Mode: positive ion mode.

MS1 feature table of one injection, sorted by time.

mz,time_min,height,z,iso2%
463.386,16.50,8.8e1,-,-
474.380,16.50,6.0e1,-,-
659.610,16.50,4.8e1,-,-
679.425,16.50,3.5e1,-,-
495.448,16.51,1.1e2,-,-
509.465,16.51,1.1e2,-,-
459.334,16.51,9.6e1,-,-
795.536,16.51,5.2e1,-,-
417.314,16.51,3.5e1,-,-
732.697,16.51,3.4e1,-,-
628.536,16.52,1.4e2,-,-
518.450,16.52,1.3e2,-,-
661.465,16.52,1.2e2,-,-
587.481,16.52,1.1e2,-,-
569.557,16.52,9.2e1,-,-
501.385,16.52,8.4e1,-,-
415.290,16.52,8.0e1,-,-
726.621,16.52,7.1e1,-,-
661.623,16.52,6.3e1,-,-
677.457,16.52,5.2e1,-,-
433.339,16.52,5.2e1,-,-
352.294,16.52,5.1e1,-,-
547.360,16.52,4.5e1,-,-
621.578,16.52,1.2e2,-,-
661.475,16.52,1.2e2,-,-
479.411,16.52,1.0e2,-,-
547.475,16.52,9.9e1,-,-
599.490,16.52,8.1e1,-,-
692.643,16.52,8.0e1,-,-
463.375,16.52,7.9e1,-,-
453.400,16.52,7.0e1,-,-
217.103,16.52,6.4e1,-,-
721.469,16.52,6.2e1,-,-
500.398,16.52,5.9e1,-,-
926.234,16.52,5.6e1,-,-
523.481,16.53,1.3e2,-,-
601.497,16.53,1.2e2,-,-
482.450,16.53,1.1e2,-,-
499.394,16.53,1.0e2,-,-
652.642,16.53,8.2e1,1,-
467.419,16.53,8.2e1,-,-
511.487,16.53,8.0e1,-,-
672.603,16.53,7.9e1,-,-
728.574,16.53,7.8e1,-,-
712.610,16.53,7.6e1,-,-
446.332,16.53,7.4e1,-,-
688.491,16.53,7.2e1,-,-
514.415,16.53,6.6e1,-,-
747.560,16.53,5.1e1,-,-
335.271,16.54,1.2e2,-,-
466.416,16.54,1.1e2,-,-
530.433,16.54,1.1e2,-,-
642.561,16.54,1.0e2,-,-
487.373,16.54,9.4e1,-,-
491.415,16.54,8.9e1,-,-
735.431,16.54,8.2e1,-,-
392.293,16.54,6.0e1,-,-
837.566,16.54,5.5e1,-,-
444.339,16.54,4.3e1,-,-
572.417,16.55,1.3e2,-,-
535.476,16.55,1.2e2,-,-
596.587,16.55,1.2e2,1,-
484.469,16.55,6.9e1,-,-
924.231,16.55,6.9e1,1,-
732.538,16.55,5.0e1,-,-
554.425,16.55,4.9e1,-,-
927.231,16.55,4.1e1,-,-
631.558,16.56,1.3e2,-,-
465.392,16.56,1.0e2,-,-
459.343,16.56,9.3e1,-,-
517.423,16.56,9.0e1,-,-
411.349,16.56,6.7e1,-,-
457.336,16.56,5.1e1,-,-
353.282,16.56,3.9e1,-,-
754.658,16.56,3.8e1,-,-
352.301,16.56,3.6e1,-,-
607.576,16.57,1.2e2,-,-
664.645,16.57,1.1e2,-,-
505.422,16.57,1.1e2,-,-
543.428,16.57,1.0e2,-,-
453.328,16.57,9.8e1,-,-
513.394,16.57,9.4e1,-,-
582.467,16.57,8.6e1,-,-
448.369,16.57,7.1e1,-,-
597.482,16.57,7.0e1,-,-
653.535,16.57,6.7e1,-,-
710.616,16.57,4.9e1,-,-
654.198,16.57,4.9e1,-,-
434.353,16.57,4.4e1,-,-
542.556,16.57,4.0e1,-,-
413.272,16.57,3.8e1,-,-
684.570,16.57,1.1e2,-,-
640.550,16.57,9.7e1,-,-
473.349,16.57,8.7e1,-,-
497.466,16.57,7.5e1,-,-
455.348,16.57,6.9e1,-,-
421.342,16.57,5.9e1,-,-
359.233,16.57,3.5e1,-,-
628.184,16.57,3.3e1,-,-
577.518,16.58,1.4e2,-,-
531.418,16.58,1.3e2,-,-
589.513,16.58,1.2e2,-,-
609.582,16.58,1.1e2,-,-
481.420,16.58,9.8e1,-,-
513.404,16.58,7.9e1,-,-
488.384,16.58,7.8e1,-,-
553.418,16.58,6.8e1,-,-
654.192,16.58,6.0e1,1,-
471.354,16.58,5.6e1,-,-
688.504,16.58,5.2e1,-,-
618.439,16.58,5.2e1,-,-
556.560,16.58,5.1e1,-,-
336.285,16.58,4.2e1,-,-
760.534,16.58,3.7e1,-,-
579.545,16.59,1.3e2,-,-
671.557,16.59,8.0e1,-,-
696.611,16.59,7.2e1,-,-
435.352,16.59,7.0e1,-,-
355.283,16.59,5.9e1,-,-
474.383,16.59,5.4e1,-,-
582.477,16.60,1.1e2,-,-
451.384,16.60,1.1e2,-,-
638.630,16.60,1.0e2,-,-
439.378,16.60,7.1e1,-,-
703.518,16.60,6.4e1,-,-
367.297,16.60,6.3e1,-,-
542.543,16.60,5.2e1,-,-
368.306,16.60,4.6e1,-,-
571.452,16.61,1.2e2,-,-
660.614,16.61,1.1e2,-,-
519.438,16.61,9.6e1,-,-
627.518,16.61,9.3e1,-,-
616.445,16.61,8.7e1,-,-
623.605,16.61,8.6e1,-,-
499.383,16.61,7.8e1,-,-
546.473,16.62,1.3e2,-,-
539.504,16.62,1.2e2,-,-
662.624,16.62,1.2e2,-,-
450.395,16.62,1.2e2,-,-
577.525,16.62,1.1e2,-,-
527.416,16.62,1.1e2,-,-
544.465,16.62,9.6e1,-,-
705.490,16.62,7.2e1,-,-
706.661,16.62,6.4e1,-,-
377.286,16.62,5.8e1,-,-
784.620,16.62,3.7e1,-,-
565.526,16.63,1.3e2,-,-
569.459,16.63,1.3e2,-,-
626.532,16.63,1.2e2,-,-
619.564,16.63,1.1e2,-,-
561.488,16.63,1.1e2,-,-
605.559,16.63,1.1e2,-,-
672.612,16.63,9.8e1,-,-
380.312,16.63,9.0e1,-,-
686.610,16.63,8.5e1,-,-
666.672,16.63,6.1e1,-,-
679.636,16.63,5.9e1,-,-
660.485,16.63,5.4e1,-,-
695.586,16.63,5.3e1,-,-
565.516,16.63,1.3e2,-,-
357.254,16.63,1.3e2,-,-
481.425,16.63,1.2e2,-,-
699.577,16.63,6.7e1,-,-
641.521,16.63,5.7e1,-,-
716.539,16.63,5.0e1,-,-
353.290,16.63,4.3e1,-,-
398.354,16.63,3.8e1,-,-
601.494,16.64,1.1e2,-,-
461.363,16.64,9.2e1,-,-
746.548,16.64,7.2e1,-,-
747.531,16.64,5.2e1,-,-
570.583,16.64,4.4e1,-,-
466.419,16.65,1.1e2,-,-
533.461,16.65,9.9e1,-,-
668.587,16.65,9.1e1,-,-
664.651,16.65,8.8e1,-,-
585.477,16.65,8.4e1,-,-
559.476,16.65,8.2e1,-,-
397.329,16.65,7.6e1,-,-
439.384,16.65,7.1e1,-,-
663.452,16.65,6.8e1,-,-
457.343,16.65,6.7e1,-,-
661.615,16.65,6.6e1,-,-
714.549,16.65,6.3e1,-,-
680.681,16.65,5.4e1,-,-
382.323,16.65,4.9e1,-,-
527.524,16.65,4.4e1,-,-
412.374,16.65,4.1e1,-,-
113.132,16.65,3.8e1,-,-
530.426,16.66,1.2e2,-,-
261.145,16.66,9.9e1,-,-
527.425,16.66,8.5e1,-,-
749.507,16.66,6.2e1,-,-
446.337,16.66,5.9e1,-,-
470.458,16.66,5.3e1,-,-
402.286,16.66,5.3e1,-,-
718.680,16.66,5.3e1,-,-
369.306,16.66,5.0e1,-,-
837.575,16.66,4.3e1,-,-
436.368,16.67,1.2e2,-,-
